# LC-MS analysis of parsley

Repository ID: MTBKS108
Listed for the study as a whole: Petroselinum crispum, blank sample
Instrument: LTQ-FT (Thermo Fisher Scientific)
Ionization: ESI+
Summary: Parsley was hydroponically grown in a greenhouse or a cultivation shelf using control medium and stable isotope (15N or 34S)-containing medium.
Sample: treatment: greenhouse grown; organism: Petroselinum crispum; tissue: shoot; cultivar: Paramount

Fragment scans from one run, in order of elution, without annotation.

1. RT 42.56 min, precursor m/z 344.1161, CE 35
data = {
    326.7141: 0.68,
    325.8591: 0.07,
    255.0986: 0.11,
    223.1765: 1.00,
    164.9361: 0.19
}

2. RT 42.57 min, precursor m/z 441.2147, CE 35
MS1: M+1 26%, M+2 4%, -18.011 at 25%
data = {
    424.4149: 0.06,
    423.2964: 0.08,
    397.1623: 1.00,
    355.2646: 0.06,
    289.1278: 0.90,
    279.1436: 0.06,
    271.0009: 0.05,
    244.9865: 0.09,
    227.2460: 0.13,
    192.9896: 0.11
}

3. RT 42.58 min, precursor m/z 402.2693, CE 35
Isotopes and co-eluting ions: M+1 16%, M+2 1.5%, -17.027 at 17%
data = {
    385.1403: 1.00
}

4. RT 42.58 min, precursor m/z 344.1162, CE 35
data = {
    326.7319: 0.73,
    325.9306: 0.13,
    255.0853: 0.10,
    223.0749: 1.00,
    164.9892: 0.24
}

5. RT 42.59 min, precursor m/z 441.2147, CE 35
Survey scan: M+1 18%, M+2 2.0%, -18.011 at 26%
data = {
    424.2649: 0.10,
    423.2964: 0.32,
    397.2782: 1.00,
    379.1920: 0.12,
    355.3075: 0.13,
    288.9994: 0.82,
    279.2885: 0.09,
    245.1703: 0.11,
    205.1400: 0.18,
    193.1303: 0.08
}

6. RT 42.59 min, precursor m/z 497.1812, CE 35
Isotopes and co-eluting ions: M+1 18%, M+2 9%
data = {
    479.2138: 1.00
}

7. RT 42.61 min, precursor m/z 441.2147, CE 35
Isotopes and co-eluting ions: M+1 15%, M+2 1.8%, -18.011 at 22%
data = {
    424.3747: 0.25,
    422.7572: 0.14,
    397.2182: 1.00,
    295.3519: 0.05,
    289.0376: 0.76,
    279.1575: 0.08,
    270.9930: 0.11,
    245.1120: 0.08,
    205.1153: 0.08,
    204.1611: 0.06
}

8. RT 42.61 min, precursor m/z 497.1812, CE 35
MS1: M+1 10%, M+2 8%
data = {
    479.2037: 1.00
}

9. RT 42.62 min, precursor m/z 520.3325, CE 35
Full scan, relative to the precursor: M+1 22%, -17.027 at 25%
data = {
    503.1645: 1.00,
    429.2563: 0.15
}

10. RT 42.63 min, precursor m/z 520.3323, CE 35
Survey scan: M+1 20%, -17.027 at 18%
data = {
    503.1632: 1.00,
    429.1973: 0.14
}

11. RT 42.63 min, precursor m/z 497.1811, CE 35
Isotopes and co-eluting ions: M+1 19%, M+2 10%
data = {
    479.2011: 1.00
}

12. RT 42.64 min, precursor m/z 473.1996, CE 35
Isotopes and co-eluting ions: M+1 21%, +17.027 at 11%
data = {
    456.1732: 0.59,
    455.1393: 0.97,
    445.3793: 0.10,
    437.2611: 0.19,
    429.2771: 1.00,
    387.0983: 0.11,
    341.1840: 0.10,
    324.0515: 0.19,
    311.2026: 0.14,
    207.0511: 0.13
}

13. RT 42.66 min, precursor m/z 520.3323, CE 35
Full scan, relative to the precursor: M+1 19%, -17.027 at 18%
data = {
    503.1527: 1.00,
    429.2038: 0.15
}

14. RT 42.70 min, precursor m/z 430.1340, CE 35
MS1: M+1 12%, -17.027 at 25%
data = {
    412.3584: 0.05,
    411.4602: 0.17,
    395.0219: 0.05,
    385.3254: 1.00,
    323.2640: 0.05,
    284.2265: 0.07,
    267.0559: 0.10,
    221.1075: 0.05,
    177.1000: 0.14,
    146.9812: 0.14
}

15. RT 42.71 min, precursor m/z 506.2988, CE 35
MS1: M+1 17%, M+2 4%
data = {
    453.2314: 1.00,
    411.0033: 0.07
}

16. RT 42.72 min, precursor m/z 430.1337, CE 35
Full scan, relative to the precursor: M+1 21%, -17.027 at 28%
data = {
    412.2774: 0.06,
    411.4361: 0.04,
    394.9404: 0.06,
    385.1400: 1.00,
    248.9939: 0.07,
    230.9293: 0.08,
    147.0942: 0.06,
    132.9693: 0.06
}

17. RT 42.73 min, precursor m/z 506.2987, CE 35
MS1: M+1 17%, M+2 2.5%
data = {
    453.0529: 1.00,
    411.0370: 0.07
}

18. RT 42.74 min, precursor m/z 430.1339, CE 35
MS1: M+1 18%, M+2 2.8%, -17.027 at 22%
data = {
    412.4836: 0.12,
    411.4241: 0.07,
    394.1960: 0.08,
    385.1946: 1.00,
    249.0322: 0.06,
    235.0728: 0.05,
    177.0042: 0.07,
    146.8837: 0.08,
    132.9752: 0.09,
    127.1398: 0.04
}

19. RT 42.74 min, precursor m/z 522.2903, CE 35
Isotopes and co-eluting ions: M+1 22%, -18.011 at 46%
data = {
    505.1879: 1.00,
    431.2969: 0.10
}

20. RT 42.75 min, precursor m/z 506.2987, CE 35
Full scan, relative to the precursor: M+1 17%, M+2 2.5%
data = {
    454.0988: 1.00,
    453.4149: 0.10,
    412.1093: 0.06
}

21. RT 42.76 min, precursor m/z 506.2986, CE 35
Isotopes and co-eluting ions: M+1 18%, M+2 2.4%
data = {
    453.0536: 1.00,
    411.0290: 0.06
}

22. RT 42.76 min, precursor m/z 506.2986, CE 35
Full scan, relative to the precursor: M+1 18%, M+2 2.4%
data = {
    454.1820: 1.00,
    453.4118: 0.15,
    412.1609: 0.06
}

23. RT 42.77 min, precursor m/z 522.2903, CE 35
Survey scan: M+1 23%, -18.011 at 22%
data = {
    505.2679: 1.00,
    504.2367: 0.44,
    431.2530: 0.16,
    430.1633: 0.06
}

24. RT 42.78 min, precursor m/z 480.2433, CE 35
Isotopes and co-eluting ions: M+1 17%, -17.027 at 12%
data = {
    470.7324: 0.06,
    463.2834: 1.00,
    461.9925: 0.27,
    452.2966: 0.12,
    444.2079: 0.07,
    425.6753: 0.08,
    421.3867: 0.07,
    420.3294: 0.18,
    418.3110: 0.08,
    169.1349: 0.06
}

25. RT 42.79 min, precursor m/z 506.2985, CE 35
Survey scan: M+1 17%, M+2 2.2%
data = {
    454.2543: 1.00,
    412.1053: 0.06
}

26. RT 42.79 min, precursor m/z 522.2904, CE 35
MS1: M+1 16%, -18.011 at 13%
data = {
    505.1470: 1.00,
    504.1589: 0.30,
    431.2078: 0.08,
    430.3287: 0.06
}

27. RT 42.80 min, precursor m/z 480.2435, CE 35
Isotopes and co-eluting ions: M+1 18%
data = {
    463.3912: 1.00,
    462.4891: 0.54,
    452.3155: 0.09,
    437.4676: 0.09,
    423.3236: 0.09,
    420.3418: 0.22,
    418.0917: 0.16,
    319.2101: 0.12,
    268.1444: 0.09,
    150.9711: 0.19
}

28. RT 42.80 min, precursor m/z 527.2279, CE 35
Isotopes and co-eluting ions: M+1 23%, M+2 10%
data = {
    510.4299: 0.08,
    509.2839: 1.00,
    335.2628: 0.20,
    333.1782: 0.10
}

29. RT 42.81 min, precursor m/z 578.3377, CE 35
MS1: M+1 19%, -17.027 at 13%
data = {
    561.1653: 1.00,
    543.1498: 0.11
}

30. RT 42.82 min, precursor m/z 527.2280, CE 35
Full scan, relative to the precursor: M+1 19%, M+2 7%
data = {
    509.2510: 1.00,
    335.2220: 0.19,
    333.1368: 0.06
}

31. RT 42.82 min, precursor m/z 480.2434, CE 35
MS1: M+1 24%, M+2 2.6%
data = {
    463.3621: 1.00,
    462.1185: 0.34,
    452.1804: 0.22,
    448.1489: 0.09,
    444.2232: 0.18,
    426.8460: 0.15,
    420.3176: 0.39,
    320.2092: 0.16,
    318.1601: 0.11,
    151.0344: 0.12
}

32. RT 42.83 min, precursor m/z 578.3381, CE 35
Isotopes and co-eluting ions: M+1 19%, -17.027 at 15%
data = {
    561.1719: 1.00,
    543.1678: 0.10
}

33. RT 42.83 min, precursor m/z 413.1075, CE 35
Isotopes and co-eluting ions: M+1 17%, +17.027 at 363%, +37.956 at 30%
data = {
    399.4240: 0.23,
    396.4763: 0.20,
    395.2588: 1.00,
    394.3122: 0.39,
    386.3693: 0.15,
    383.1969: 0.13,
    381.1161: 0.22,
    358.1843: 0.16,
    339.1964: 0.51,
    315.1666: 0.13
}

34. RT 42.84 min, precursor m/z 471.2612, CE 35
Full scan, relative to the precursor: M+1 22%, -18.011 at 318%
data = {
    454.2661: 0.10,
    453.2694: 0.49,
    435.4576: 0.18,
    427.1601: 1.00,
    389.2682: 0.10,
    385.3000: 0.10,
    309.0197: 0.20,
    303.1246: 0.10,
    291.1844: 0.09,
    266.0606: 0.09
}

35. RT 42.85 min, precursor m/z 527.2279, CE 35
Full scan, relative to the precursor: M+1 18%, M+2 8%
data = {
    510.3097: 0.04,
    509.2272: 1.00,
    335.1659: 0.11
}

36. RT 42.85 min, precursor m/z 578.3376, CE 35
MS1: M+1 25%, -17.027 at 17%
data = {
    561.1611: 1.00,
    543.1983: 0.11
}

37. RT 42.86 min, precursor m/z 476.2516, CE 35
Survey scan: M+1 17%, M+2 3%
data = {
    459.2525: 0.12,
    458.1766: 0.06,
    440.6964: 0.22,
    432.2758: 0.06,
    423.0673: 1.00,
    422.3928: 0.23,
    380.9939: 0.04
}

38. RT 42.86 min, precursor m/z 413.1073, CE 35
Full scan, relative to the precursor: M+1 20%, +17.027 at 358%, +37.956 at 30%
data = {
    395.2256: 0.74,
    394.2835: 0.95,
    380.7690: 0.41,
    376.9589: 0.41,
    369.3852: 0.38,
    354.1817: 0.35,
    340.1053: 0.44,
    322.7813: 1.00,
    263.1649: 0.50,
    231.0245: 0.37
}

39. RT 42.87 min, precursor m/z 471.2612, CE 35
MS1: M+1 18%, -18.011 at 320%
data = {
    462.0559: 0.51,
    453.3037: 0.95,
    428.1238: 0.25,
    427.2124: 1.00,
    425.2961: 0.19,
    413.4575: 0.19,
    409.2973: 0.20,
    309.1390: 0.39,
    303.2133: 0.61,
    291.1887: 0.22
}

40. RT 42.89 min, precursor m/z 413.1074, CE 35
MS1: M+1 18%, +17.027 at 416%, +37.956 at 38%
data = {
    398.0823: 0.38,
    395.2229: 1.00,
    394.1641: 1.00,
    385.0468: 0.24,
    353.8783: 0.25,
    315.1707: 0.22,
    267.2048: 0.32,
    229.2336: 0.32,
    217.2495: 0.41,
    122.0381: 0.22
}

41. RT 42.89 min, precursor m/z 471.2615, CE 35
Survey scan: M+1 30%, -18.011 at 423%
data = {
    462.4666: 0.11,
    453.3315: 0.34,
    427.2030: 1.00,
    412.1007: 0.05,
    309.1238: 0.17,
    303.0490: 0.22,
    266.1665: 0.06,
    265.3299: 0.10,
    223.1638: 0.08,
    195.1548: 0.05
}

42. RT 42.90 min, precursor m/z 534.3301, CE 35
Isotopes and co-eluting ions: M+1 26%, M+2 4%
data = {
    453.0728: 1.00,
    411.0349: 0.11,
    279.1006: 0.07,
    234.9871: 0.14,
    191.0334: 0.20
}

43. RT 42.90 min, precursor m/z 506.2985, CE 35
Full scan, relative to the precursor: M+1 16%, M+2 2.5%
data = {
    454.9821: 1.00,
    453.0668: 0.05,
    413.1721: 0.05
}

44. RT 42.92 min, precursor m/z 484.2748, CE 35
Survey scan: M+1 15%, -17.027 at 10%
data = {
    467.3690: 0.18,
    466.3355: 1.00,
    457.2482: 0.06,
    448.5087: 0.10,
    442.2909: 0.13,
    353.2340: 0.08,
    335.1833: 0.18
}

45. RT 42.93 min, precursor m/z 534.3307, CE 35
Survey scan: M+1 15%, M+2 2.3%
data = {
    453.1921: 1.00,
    452.4976: 0.10,
    411.1372: 0.11,
    279.0342: 0.09,
    235.0573: 0.12,
    191.0109: 0.20
}

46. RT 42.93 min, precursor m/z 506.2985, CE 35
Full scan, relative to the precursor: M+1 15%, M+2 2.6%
data = {
    455.2370: 1.00,
    453.0662: 0.07,
    413.0508: 0.06
}

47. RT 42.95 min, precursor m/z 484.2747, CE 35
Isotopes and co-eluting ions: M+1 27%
data = {
    467.2917: 0.62,
    466.3413: 1.00,
    457.3867: 0.09,
    448.3089: 0.17,
    442.0333: 0.15,
    391.2799: 0.14,
    353.1831: 0.11,
    335.1536: 0.63,
    331.8918: 0.05,
    274.9872: 0.07
}

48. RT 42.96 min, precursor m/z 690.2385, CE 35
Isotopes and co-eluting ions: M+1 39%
data = {
    558.3067: 0.34,
    540.2015: 0.32,
    457.1890: 0.06,
    420.2432: 0.62,
    402.2771: 0.16,
    384.2543: 0.14,
    288.1911: 0.23,
    271.0419: 0.11,
    270.1600: 1.00,
    252.2172: 0.06
}

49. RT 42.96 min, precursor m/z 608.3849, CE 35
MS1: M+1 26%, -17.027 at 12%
data = {
    591.1929: 1.00
}

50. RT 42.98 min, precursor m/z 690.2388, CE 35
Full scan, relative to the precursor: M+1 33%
data = {
    558.2944: 0.34,
    540.1838: 0.32,
    457.1224: 0.07,
    420.2183: 0.55,
    402.2520: 0.14,
    384.3080: 0.15,
    379.1744: 0.06,
    288.1385: 0.22,
    271.0394: 0.11,
    270.1365: 1.00
}

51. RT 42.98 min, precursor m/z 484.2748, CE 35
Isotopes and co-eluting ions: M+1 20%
data = {
    475.0924: 0.17,
    467.3131: 1.00,
    466.3224: 0.78,
    442.2734: 0.36,
    420.4086: 0.10,
    391.2287: 0.16,
    353.3108: 0.22,
    335.1808: 0.96,
    317.2420: 0.12,
    275.0741: 0.11
}

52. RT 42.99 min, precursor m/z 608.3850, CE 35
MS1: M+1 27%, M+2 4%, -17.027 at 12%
data = {
    591.1813: 1.00
}

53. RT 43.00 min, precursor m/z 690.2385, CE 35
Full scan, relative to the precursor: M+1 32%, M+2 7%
data = {
    558.2177: 0.36,
    540.2220: 0.33,
    457.2008: 0.06,
    420.1996: 0.53,
    402.1187: 0.16,
    384.1663: 0.15,
    288.1477: 0.22,
    271.0789: 0.11,
    270.0921: 1.00,
    252.2346: 0.05
}

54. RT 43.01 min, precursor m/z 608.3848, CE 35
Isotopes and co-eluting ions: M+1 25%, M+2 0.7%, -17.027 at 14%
data = {
    591.2121: 1.00
}

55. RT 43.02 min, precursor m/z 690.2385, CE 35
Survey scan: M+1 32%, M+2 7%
data = {
    558.2274: 0.34,
    541.2597: 0.10,
    540.2399: 0.26,
    421.2351: 0.12,
    420.1568: 0.54,
    402.1946: 0.17,
    384.2026: 0.14,
    288.1068: 0.22,
    271.1326: 0.22,
    270.1255: 1.00
}

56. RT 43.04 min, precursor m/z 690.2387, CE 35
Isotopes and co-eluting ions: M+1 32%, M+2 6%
data = {
    558.2560: 0.32,
    541.2368: 0.10,
    540.2360: 0.26,
    421.2952: 0.10,
    420.1848: 0.56,
    402.1819: 0.15,
    384.2266: 0.13,
    288.1653: 0.22,
    271.1444: 0.20,
    270.0994: 1.00
}

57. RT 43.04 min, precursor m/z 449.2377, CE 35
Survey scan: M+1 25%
data = {
    439.9660: 0.31,
    431.0885: 1.00,
    417.0486: 0.10,
    413.2261: 0.13,
    405.2199: 0.10,
    317.3036: 0.19,
    287.1903: 0.37,
    269.3272: 0.12,
    251.1429: 0.08,
    215.1488: 0.10
}

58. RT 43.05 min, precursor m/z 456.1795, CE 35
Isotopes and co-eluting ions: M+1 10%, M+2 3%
data = {
    438.1509: 0.12,
    381.1897: 0.07,
    327.0737: 0.57,
    309.1714: 0.17,
    308.0926: 1.00,
    179.0475: 0.21
}

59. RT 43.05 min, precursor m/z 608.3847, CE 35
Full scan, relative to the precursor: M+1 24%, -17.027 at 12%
data = {
    592.2780: 1.00,
    591.5709: 0.10,
    433.1354: 0.04,
    271.1665: 0.57
}

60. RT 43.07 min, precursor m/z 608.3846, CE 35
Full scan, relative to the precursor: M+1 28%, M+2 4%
data = {
    592.2663: 1.00,
    591.5572: 0.10,
    271.0445: 0.39
}
